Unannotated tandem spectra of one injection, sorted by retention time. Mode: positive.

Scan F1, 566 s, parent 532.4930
strong (>30%): 532.494
medium (5-30%): 123.117
weak (<5%): 81.072 195.039 237.082 238.085 296.145 338.164 403.228 474.395 495.451 495.950 515.358 515.393 530.781

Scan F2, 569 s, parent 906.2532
strong (>30%): 906.257
medium (5-30%): 355.072 429.090
weak (<5%): 59.062 221.083 267.003 281.049 299.070 341.020 359.025 369.132 474.993 489.053 503.098 651.138 762.023 889.232

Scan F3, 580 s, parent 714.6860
strong (>30%): 714.685
medium (5-30%): 59.064 599.498
weak (<5%): 217.009 287.234 313.272 411.330 441.317 469.353 520.509 551.511 565.537 587.448 632.572 640.621 641.611 679.667 697.467 697.560 697.603 697.646 697.705

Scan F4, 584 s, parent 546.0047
strong (>30%): 546.003
medium (5-30%): 123.117
weak (<5%): 81.071 95.089 124.118 486.000 487.966 508.957 509.459 543.743 544.245

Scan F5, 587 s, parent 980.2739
strong (>30%): 980.272
medium (5-30%): 281.050 341.019 429.088 503.108 963.237
weak (<5%): 149.050 207.032 221.088 299.060 355.073 415.029 785.727 785.755 813.787 823.826 857.982 944.794 944.830 962.824 962.844

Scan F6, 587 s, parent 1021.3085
strong (>30%): 1021.301
medium (5-30%): 826.818
weak (<5%): 59.063

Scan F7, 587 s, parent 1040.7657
strong (>30%): 1040.768
medium (5-30%): 695.500 846.656
weak (<5%): 195.041 211.145 215.199 293.222 311.234 385.272 979.869 980.630 980.666 987.741 987.784 1023.749

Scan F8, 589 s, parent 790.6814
strong (>30%): 605.546 790.682
medium (5-30%): 184.070 491.416 493.412 519.443 523.458 533.458 547.477 551.507 649.534 675.622
weak (<5%): 195.035 341.299 493.440 519.416 523.483 533.181 545.454 568.917 573.491 773.628

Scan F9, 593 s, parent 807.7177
strong (>30%): 807.715
medium (5-30%): 59.063
weak (<5%): 184.072 703.614 709.605 772.656

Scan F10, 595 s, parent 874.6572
strong (>30%): 680.627 689.645 874.667
medium (5-30%): 545.505 575.507 577.514 601.510 787.456
weak (<5%): 217.017 551.514 575.480 603.533

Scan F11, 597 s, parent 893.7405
strong (>30%): 846.667 858.712 893.745
medium (5-30%): 323.092 575.369 576.380 594.381 619.515 620.544 800.629 828.632 828.656 828.686 835.606 858.737 876.705 876.727
weak (<5%): 324.100 547.471 548.476 578.516 835.584

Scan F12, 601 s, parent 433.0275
strong (>30%): 238.997 263.051 268.991 433.031
medium (5-30%): 104.993 217.017 222.896 227.172 239.091 260.962 314.974 328.971 372.927
weak (<5%): 186.992 195.029 222.789 223.004

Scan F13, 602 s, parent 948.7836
strong (>30%): 948.777
medium (5-30%): 493.386 603.536 763.660 803.678 806.605 888.650
weak (<5%): 195.035 367.285 465.388 491.375 502.416 505.422 603.567 679.565 791.665 792.674 803.715 888.559 888.590 888.862 890.817

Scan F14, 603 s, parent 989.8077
strong (>30%): 795.771 989.804
medium (5-30%): 894.505 926.547 954.586 954.628

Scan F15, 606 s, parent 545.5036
strong (>30%): 545.504
weak (<5%): 81.072 95.090 123.118 239.002 397.021 403.006 427.328 508.964 543.753

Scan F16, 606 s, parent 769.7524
strong (>30%): 495.439 496.441 523.470 524.474
medium (5-30%): 510.453 510.474 538.490 551.498 552.505 628.555 696.663
weak (<5%): 239.233 467.417 468.407 494.863 509.442 509.461 537.490 551.518 612.626 630.616 630.633

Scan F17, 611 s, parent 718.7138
strong (>30%): 603.538 718.714
medium (5-30%): 59.063 611.257 629.266

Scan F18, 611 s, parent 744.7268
strong (>30%): 59.063 629.537 684.409
medium (5-30%): 184.074 508.576 708.877

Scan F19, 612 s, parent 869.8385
strong (>30%): 869.838
medium (5-30%): 787.678
weak (<5%): 787.628 796.741 796.766 811.636 822.484

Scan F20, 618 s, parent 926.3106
strong (>30%): 926.321
weak (<5%): 59.064 804.089 822.075 866.485 907.893

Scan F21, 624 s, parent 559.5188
strong (>30%): 559.521
medium (5-30%): 522.975
weak (<5%): 71.090 116.968 123.118 222.787 222.892 227.171 249.092 249.882 329.239 365.172 455.013

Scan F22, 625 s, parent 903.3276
strong (>30%): 598.865 903.320
medium (5-30%): 597.863 603.525 613.892 614.876 614.905
weak (<5%): 596.849 597.842 597.893 599.880 601.523 602.532 605.527 613.864 615.446 649.056

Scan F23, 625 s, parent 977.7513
strong (>30%): 783.764 977.742
weak (<5%): 217.018 693.492

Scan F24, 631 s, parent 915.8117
strong (>30%): 610.870 611.877 612.882
medium (5-30%): 609.862 613.888 915.804
weak (<5%): 59.063 614.890

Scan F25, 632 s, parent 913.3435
strong (>30%): 608.858 609.863 610.870 611.876 612.881
medium (5-30%): 607.851 613.890
weak (<5%): 614.892

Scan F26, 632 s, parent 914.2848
strong (>30%): 609.864 610.871 611.877 612.883
medium (5-30%): 608.858 613.887

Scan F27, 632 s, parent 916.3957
strong (>30%): 611.878 612.884 613.889
medium (5-30%): 610.871
weak (<5%): 614.891 913.405

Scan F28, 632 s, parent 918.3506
strong (>30%): 613.889 918.346
medium (5-30%): 612.884 614.896
weak (<5%): 611.882 615.892 915.404

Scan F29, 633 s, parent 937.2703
strong (>30%): 937.267
medium (5-30%): 921.286
weak (<5%): 611.865 612.883 612.906 615.909 616.882 736.859 863.804

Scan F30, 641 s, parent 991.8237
strong (>30%): 797.782
weak (<5%): 724.688 909.771

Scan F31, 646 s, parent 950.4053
strong (>30%): 645.946 950.402
medium (5-30%): 613.890 644.936 646.950
weak (<5%): 612.878 614.868 614.894

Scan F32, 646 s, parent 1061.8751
strong (>30%): 825.813 867.855
medium (5-30%): 237.084
weak (<5%): 752.724 752.746 823.190 827.801 867.730 919.683 968.320 1001.551 1001.640 1001.669 1001.705

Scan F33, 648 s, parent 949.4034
strong (>30%): 644.939 949.390
medium (5-30%): 612.874 644.962 645.933 706.714 723.119
weak (<5%): 645.962 889.284

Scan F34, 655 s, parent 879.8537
strong (>30%): 577.519 578.521 579.535 580.537 605.549 606.555
medium (5-30%): 552.518 577.570 607.552 608.566 685.429 806.755 806.789 872.773
weak (<5%): 522.469 575.678 580.604

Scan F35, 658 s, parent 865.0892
strong (>30%): 579.534 752.735 825.816
medium (5-30%): 549.486 565.529 577.516 578.562 591.532 696.674 847.782
weak (<5%): 563.504 564.525 565.504 565.549 579.505 590.546 590.585 593.561 605.560 825.769 829.699 847.716

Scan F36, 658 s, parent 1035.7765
strong (>30%): 871.767
medium (5-30%): 841.843 1035.770
weak (<5%): 579.528 601.512 872.782 873.773 975.733

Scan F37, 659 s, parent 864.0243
strong (>30%): 563.529 564.541 589.549 590.559
medium (5-30%): 59.063 562.493 575.486 577.518 578.513 578.533 589.577 603.542 604.530 663.795 805.708 846.800 846.909
weak (<5%): 97.100 563.564 564.488 592.563 592.583

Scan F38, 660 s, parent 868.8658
strong (>30%): 580.536 581.539
medium (5-30%): 579.532
weak (<5%): 253.252 254.256 866.027

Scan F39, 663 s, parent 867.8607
strong (>30%): 579.531 580.535
weak (<5%): 253.252 728.724 794.771 865.035

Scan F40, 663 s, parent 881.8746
strong (>30%): 579.531 580.535 608.566
medium (5-30%): 593.547 594.549 607.562 808.783
weak (<5%): 742.738 879.024

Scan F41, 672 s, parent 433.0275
strong (>30%): 239.000 268.997 433.023
medium (5-30%): 104.994 186.995 195.035 217.015 239.087 263.054 303.009 314.988
weak (<5%): 128.953 221.003 237.080 238.082 263.006 302.955 307.004 344.999 345.052 350.994 372.929

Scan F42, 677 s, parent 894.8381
strong (>30%): 894.844
medium (5-30%): 579.534 607.562 847.670 859.699
weak (<5%): 339.070 495.438 509.452 537.497 551.503 593.381 593.546 621.570 621.587 635.593 649.605 649.631 663.628 829.647 829.684 835.643 877.714

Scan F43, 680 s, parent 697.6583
strong (>30%): 59.063 697.659
medium (5-30%): 238.996 503.267 577.520 593.218 599.506 637.316
weak (<5%): 128.954 195.034 309.120 309.273 411.049 503.453 600.446 608.322 637.182 637.277 679.433 680.390 680.417 680.454

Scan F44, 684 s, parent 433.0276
strong (>30%): 239.000 268.999 433.022
medium (5-30%): 104.993 186.995 217.015 221.006 237.081 239.087
weak (<5%): 105.028 116.967 128.955 152.891 178.960 195.041 238.079 238.095 257.009 262.992 263.058 281.064 345.057

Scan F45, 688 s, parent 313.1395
strong (>30%): 91.055 105.029 149.023 226.987 269.035 313.143
medium (5-30%): 62.984 104.992 144.984 187.031 205.086 239.069
weak (<5%): 57.072 59.061 65.041 121.028 128.955 195.036 217.020 231.058 295.215 296.193

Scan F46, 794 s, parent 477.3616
strong (>30%): 226.989 268.999 269.034 313.025 390.994 416.956 417.053 433.041
medium (5-30%): 59.063 62.985 105.030 128.953 144.985 186.995 187.031 195.036 217.018 283.221 292.965 370.118 373.070 477.361

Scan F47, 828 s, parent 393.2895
strong (>30%): 228.982 333.021 376.259
medium (5-30%): 64.980 128.955 145.023 149.022 150.026 151.027 195.037 206.974 217.017 222.966 244.932 306.925 315.010 332.927 332.960 349.016
weak (<5%): 59.063 224.963 259.058

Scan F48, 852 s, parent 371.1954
strong (>30%): 116.968 195.036
medium (5-30%): 59.063 134.978 268.949 310.998 329.008 353.043
weak (<5%): 118.985 128.955 129.055 152.989 159.016 184.855 206.979 232.981 250.990 252.958 288.990 293.001 294.999 354.215

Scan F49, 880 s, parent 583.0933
strong (>30%): 195.036 371.053 389.063
medium (5-30%): 116.969 329.008 565.082
weak (<5%): 134.979 152.991 310.994 478.934 522.893 522.997

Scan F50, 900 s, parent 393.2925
strong (>30%): 228.983 393.296
medium (5-30%): 64.979 149.022 195.036 217.017 315.014 332.958 333.022 376.255
weak (<5%): 128.952 150.027 151.030 206.975 222.965 224.975 244.935 253.088 272.936 286.983 288.971 306.929

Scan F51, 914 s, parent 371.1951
strong (>30%): 116.968 195.036
medium (5-30%): 59.063 268.949 310.999 329.007 353.041 371.197
weak (<5%): 118.984 128.953 129.055 134.980 159.013 184.855 232.982 250.994 252.956 268.261 284.948 288.987 293.004 295.000

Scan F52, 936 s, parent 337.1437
strong (>30%): 59.063 279.093 337.144
medium (5-30%): 128.952 143.118 186.994 201.046 216.948 254.977 256.967 277.026
weak (<5%): 104.992 157.024 186.970 195.035 217.019 232.970 234.967 250.945 268.997 276.951 292.998

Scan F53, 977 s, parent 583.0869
strong (>30%): 195.036 371.054 389.065
medium (5-30%): 116.968 329.008 565.081
weak (<5%): 128.954 134.978 152.991 310.996 478.978

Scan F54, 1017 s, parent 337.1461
strong (>30%): 59.063 279.093 337.146
medium (5-30%): 128.953 143.118 201.046 216.950 217.020 250.949 254.979 277.025
weak (<5%): 104.992 126.093 172.997 186.994 195.034 229.021 234.956 256.958 269.007 276.953 292.998

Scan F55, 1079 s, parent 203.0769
strong (>30%): 82.999 101.010 143.055
medium (5-30%): 111.005 119.019 128.952 143.019 161.028 161.066 161.968 173.108 203.075
weak (<5%): 59.064 101.973 102.014 143.035 157.099 161.094 186.116

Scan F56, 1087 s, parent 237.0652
strong (>30%): 116.968 195.036
medium (5-30%): 88.938 98.976 134.979 158.997
weak (<5%): 92.932 114.952 152.989 159.033 177.008 177.044 219.016 219.054

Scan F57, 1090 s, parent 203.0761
strong (>30%): 82.999 101.009 143.056
medium (5-30%): 119.019 143.018 161.029 161.067 203.078
weak (<5%): 59.063 102.016 102.956 111.004 128.952 143.034 144.055 161.099 161.969 173.107 186.051

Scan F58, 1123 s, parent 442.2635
strong (>30%): 185.153 245.174 442.263
medium (5-30%): 103.039 155.142 172.943 173.157 173.941 215.165 234.936
weak (<5%): 69.072 214.949 337.991

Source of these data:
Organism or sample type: Mus musculus
Health: control
Genotype: db/m control
Material: Retina
Method: positive ion mode
Data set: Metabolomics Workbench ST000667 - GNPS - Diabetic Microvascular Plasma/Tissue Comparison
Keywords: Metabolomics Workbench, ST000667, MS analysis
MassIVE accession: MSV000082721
